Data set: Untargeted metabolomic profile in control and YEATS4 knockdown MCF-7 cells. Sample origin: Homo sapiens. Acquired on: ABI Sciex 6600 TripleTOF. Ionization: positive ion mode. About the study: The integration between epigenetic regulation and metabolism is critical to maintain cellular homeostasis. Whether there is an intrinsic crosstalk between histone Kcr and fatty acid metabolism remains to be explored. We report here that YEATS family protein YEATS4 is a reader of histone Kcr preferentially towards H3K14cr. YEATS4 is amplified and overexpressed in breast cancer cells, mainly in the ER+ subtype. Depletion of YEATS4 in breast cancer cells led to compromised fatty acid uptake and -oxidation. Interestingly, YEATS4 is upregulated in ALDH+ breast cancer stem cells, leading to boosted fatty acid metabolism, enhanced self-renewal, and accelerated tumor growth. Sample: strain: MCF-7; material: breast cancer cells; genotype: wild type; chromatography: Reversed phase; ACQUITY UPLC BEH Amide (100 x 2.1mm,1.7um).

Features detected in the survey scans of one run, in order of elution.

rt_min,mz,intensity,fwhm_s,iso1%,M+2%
0.36,250.998,2.5e4,3,-,-
0.41,319.326,1.3e4,2,19,-
0.42,431.153,3.1e4,2,23,-
0.43,383.147,1.8e4,2,21,-
0.43,251.021,1.6e4,5,-,-
0.46,136.079,3.5e4,6,5,-
0.47,307.199,1.6e4,3,-,-
0.47,1194.987,1.4e4,2,72,-
0.48,663.547,3.2e5,2,41,9
0.48,680.575,3.7e4,2,41,-
0.49,447.408,1.3e4,2,-,-
0.53,338.356,5.3e4,3,20,-
0.54,393.303,2.2e7,3,23,-
0.54,376.277,1.6e7,3,25,3
0.54,768.574,1.8e6,3,44,10
0.54,751.546,9.3e5,2,44,12
0.54,773.528,1.5e5,3,42,-
0.54,398.257,1.3e5,3,22,-
0.54,392.101,3.3e4,4,-,-
0.54,448.310,3.1e4,3,-,-
0.54,375.125,2.9e4,4,-,-
0.54,431.282,2.7e4,3,28,-
0.54,511.334,2.0e4,3,35,-
0.54,465.325,1.3e4,3,-,-
0.55,282.290,1.7e5,3,26,-
0.55,256.271,6.9e4,5,-,-
0.55,280.275,4.2e4,2,11,-
0.55,485.308,3.3e4,3,30,-
0.55,602.201,2.2e4,2,-,-
0.55,375.265,1.9e4,5,-,-
0.55,401.357,1.7e4,3,39,-
0.56,477.362,6.9e4,3,35,5
0.56,421.334,1.8e4,5,33,-
0.56,438.395,1.4e4,2,-,-
0.57,355.076,6.7e4,2,-,-
0.57,336.340,2.9e4,2,-,-
0.57,286.286,2.0e4,7,27,-
0.57,258.253,1.7e4,2,-,-
0.57,296.270,1.4e4,2,-,-
0.58,415.230,7.9e5,3,22,4
